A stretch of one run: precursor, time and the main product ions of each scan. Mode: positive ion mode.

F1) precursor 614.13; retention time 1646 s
568.98;999
597.11;916
456.85;565
415.19;409
354.68;357
532.32;334
500.58;297
464.37;262
575.40;234
324.66;213
321.54;197
387.33;193
240.74;188
254.71;180
286.41;173
432.65;156
414.49;151
358.57;148
512.55;142
452.39;139
320.21;135
492.92;131
176.71;125
270.77;125
386.67;122
614.10;121
314.95;99
380.43;98

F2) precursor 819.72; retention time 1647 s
783.54;999
819.49;887
738.29;767
268.93;628
802.40;545
624.29;403
761.10;376
801.11;327
735.73;313
312.96;296
552.91;294
644.48;263
776.95;245
708.02;244
380.90;243
807.00;212
263.19;212
358.37;189
566.48;160
600.41;91
298.35;70
536.85;57
703.58;47

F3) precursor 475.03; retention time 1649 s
352.35;999
380.29;491
366.45;387
334.62;321
394.12;215
362.74;148
348.55;144
351.01;124
474.87;113
316.93;102
365.14;74
268.57;72
347.41;67
333.31;62
370.31;46
365.74;44
346.58;43
426.33;34
281.75;33
363.53;31
295.15;29
344.46;27
339.66;26
379.25;26
240.68;24
398.32;23
359.89;23
349.30;22

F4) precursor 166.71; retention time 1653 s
148.95;999
120.02;461
134.69;342
152.54;324
134.04;156
162.78;75
105.01;53
166.76;52
147.57;42

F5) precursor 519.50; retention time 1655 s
282.48;999
324.04;845
298.41;677
509.74;629
366.35;618
354.98;579
326.34;532
412.96;479
483.57;474
429.87;423
390.57;403
426.52;379
504.80;360
519.35;356
506.03;316
502.74;311
473.56;295
344.18;218
166.18;193
514.72;170
407.55;156
388.43;60

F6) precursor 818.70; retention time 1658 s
683.11;999
689.67;916
414.47;598
580.92;598
782.23;568
622.79;549
489.22;372
464.76;360
638.81;309
720.15;251
324.61;221
801.12;189
646.31;182
454.65;166
429.83;157
818.64;151
625.28;136
591.19;133
480.93;117
577.07;112
775.63;110
351.12;108
372.77;105
413.01;99
487.86;99
774.16;98
522.12;85
800.24;26

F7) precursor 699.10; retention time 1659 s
351.00;999
535.02;556
681.22;555
276.82;461
515.18;446
294.95;440
368.93;412
533.20;374
259.01;352
627.11;324
644.97;293
645.63;256
299.14;242
333.04;237
240.58;199
451.08;176
517.18;171
543.19;149
663.13;143
315.06;120
553.08;111
689.22;111
422.79;109
445.45;104
413.91;103
679.96;101
425.21;100
376.75;100

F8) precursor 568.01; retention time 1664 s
417.92;999
370.88;802
525.82;568
484.42;522
293.19;455
178.87;388
402.41;364
274.87;358
388.47;337
455.37;336
518.89;322
361.38;319
498.77;307
305.43;303
417.01;295
551.23;257
502.99;257
549.12;246
435.71;246
242.56;222
410.60;221
282.94;219
418.63;211
178.26;201
459.56;191
497.85;186
298.91;179
528.42;169

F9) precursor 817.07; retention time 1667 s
793.92;999
752.34;609
728.77;540
704.33;417
518.84;366
670.93;336
589.65;302
713.31;283
798.17;267
628.23;230
505.92;165
799.40;146
773.67;142
458.80;142
789.68;137
724.74;118
426.67;95
778.15;67
555.26;64

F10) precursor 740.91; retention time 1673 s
515.75;999
571.46;944
484.09;856
741.21;830
351.02;785
547.39;601
530.51;574
467.21;523
615.14;502
426.06;440
659.43;389
414.02;382
318.12;361
548.39;354
451.99;338
704.52;338
658.11;285
495.14;271
476.15;246
656.27;179
523.36;145
701.97;143
677.10;131
722.28;116

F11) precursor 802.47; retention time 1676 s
763.33;999
673.70;808
622.16;672
681.12;388
802.18;352
503.79;287
771.76;246
753.82;227
399.94;209
573.91;199
739.44;197
755.15;197
606.95;132
514.69;126
589.89;110
489.29;101
782.95;101
729.25;31

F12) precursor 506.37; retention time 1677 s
355.49;999
399.36;867
291.87;556
344.19;495
426.39;426
492.12;408
281.61;333
419.70;319
491.03;318
405.27;311
489.05;294
342.83;290
506.17;220
372.52;181
459.90;180
461.12;151
239.03;149
244.87;144
420.69;121
392.56;119
424.93;112
449.06;105
377.23;101
282.49;80
492.84;60
296.60;20

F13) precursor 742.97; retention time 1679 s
573.42;999
507.00;691
550.01;567
577.08;400
294.81;367
659.26;358
535.97;320
652.48;307
737.42;254
515.42;246
584.21;222
401.90;186
551.11;185
630.03;180
413.16;176
591.88;170
523.33;146
352.67;106
518.58;94
743.37;70
383.85;69
554.58;68
707.14;62
695.99;59
712.45;50
624.03;48

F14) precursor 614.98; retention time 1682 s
568.95;999
569.98;269
456.87;255
344.55;174
570.88;125
315.62;101
519.34;70
210.63;67
389.91;67
478.05;64
391.03;63
533.40;63
259.37;59
412.66;56
518.37;55
336.35;52
204.72;50
278.99;50
502.02;50
323.37;48
388.80;48
597.21;46
262.65;46
528.81;44
483.72;42
421.05;40
282.55;40
457.88;39

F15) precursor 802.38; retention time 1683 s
427.96;999
575.28;975
763.18;871
792.51;727
708.46;620
689.94;549
722.18;508
802.40;408
755.12;405
594.70;399
529.69;356
783.23;353
644.02;352
418.55;342
596.06;231
698.91;218
560.86;157
688.89;144

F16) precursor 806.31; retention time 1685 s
759.12;999
760.32;345
806.55;245
507.53;232
474.80;193
788.06;191
506.34;152
475.93;128
413.97;121
505.37;110
492.11;85
776.97;82
723.57;79
413.17;76
657.09;72
536.74;69
750.29;66
731.47;65
366.20;64
493.32;63
769.43;58
789.66;56
743.23;49
521.38;47
446.23;45
494.74;44
334.31;44
376.21;43

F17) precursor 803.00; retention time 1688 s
734.73;999
800.20;353
411.13;315
442.31;306
803.16;282
471.71;258
699.97;237
248.69;225
491.66;199
519.01;112
493.10;105
603.88;100
653.95;72
766.68;37

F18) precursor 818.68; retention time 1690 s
804.57;999
297.19;780
446.46;772
802.33;563
811.46;559
809.71;496
356.11;328
574.18;288
428.18;266
271.50;263
800.14;252
801.17;246
622.69;241
521.08;199
642.05;190
654.48;150
357.72;120
727.02;114
502.85;111
444.51;91
474.01;81
565.15;81
805.18;80
371.10;64
674.81;55

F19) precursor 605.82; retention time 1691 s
595.01;999
493.29;984
549.23;909
595.94;499
425.56;350
369.92;341
437.42;194
409.93;167
426.50;156
495.97;102
368.98;100
194.52;98
418.11;95
494.11;91
590.58;90
424.57;89
352.11;87
313.33;82
597.17;81
241.70;79
325.82;77
448.30;69
550.00;67
501.33;64
482.98;63
365.71;53
203.80;50
362.11;48

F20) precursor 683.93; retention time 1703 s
428.77;999
358.49;377
460.59;202
354.78;94
372.92;92
344.70;77
340.75;55
238.45;51
190.89;50
267.01;50
298.51;34

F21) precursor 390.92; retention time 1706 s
148.98;999
278.69;666
166.67;409
260.32;79
112.78;20

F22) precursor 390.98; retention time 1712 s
148.96;999
278.74;711
166.74;569
260.48;208
112.64;28
120.88;25
111.99;23

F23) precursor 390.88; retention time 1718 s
148.99;999
278.70;554
166.74;494
260.57;82
112.67;47
259.63;41

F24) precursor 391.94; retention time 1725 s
148.99;999
278.72;728
166.72;518
260.60;174
259.86;44
279.76;32
149.96;24
277.62;22
112.88;21

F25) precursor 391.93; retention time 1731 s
149.00;999
278.72;685
166.72;459
260.53;190
279.67;31
112.65;28
259.75;23

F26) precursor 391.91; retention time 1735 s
149.01;999
278.75;639
166.76;454
260.49;183
259.51;38
279.79;34
112.58;28

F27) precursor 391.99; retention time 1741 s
148.99;999
278.73;697
166.74;503
260.49;134
279.72;63
167.80;45
149.99;39
112.64;30
259.71;28
277.81;24
261.54;20

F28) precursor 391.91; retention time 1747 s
148.98;999
278.77;639
166.68;502
260.57;154
112.41;38
259.79;37
149.87;25
278.01;23
258.85;20

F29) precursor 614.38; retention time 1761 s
568.96;999
344.93;398
315.49;359
558.63;287
357.45;213
314.55;189
518.11;176
496.05;135
575.78;118
258.12;90
368.64;80
518.75;69
345.72;62
419.26;46
570.15;31

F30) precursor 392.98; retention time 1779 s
149.05;999
166.71;586
150.02;517
279.76;513
278.90;263
167.75;229
261.57;154
260.75;136
259.52;78
278.22;77
151.03;76
112.50;70
113.68;70
280.86;62
165.76;48
163.09;31
262.57;27
121.05;27

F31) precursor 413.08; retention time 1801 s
413.12;999
300.93;212
300.00;94
302.04;81
290.70;42
394.88;20
348.94;16
188.91;15
370.21;14
341.86;13

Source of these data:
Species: Pseudomonas aeruginosa
Instrument: LCQ Advantage
Preparation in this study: Culture extracts fractionated into seven fractions (A-G), each run in triplicate; LC-MS/MS on an LCQ Advantage ion trap.
Treatment: untreated
Strain: PA14
Project: Biofilm inhibitor taurolithocholic acid alters colony morphology, specialized metabolism, and virulence of Pseudomonas aeruginosa
MassIVE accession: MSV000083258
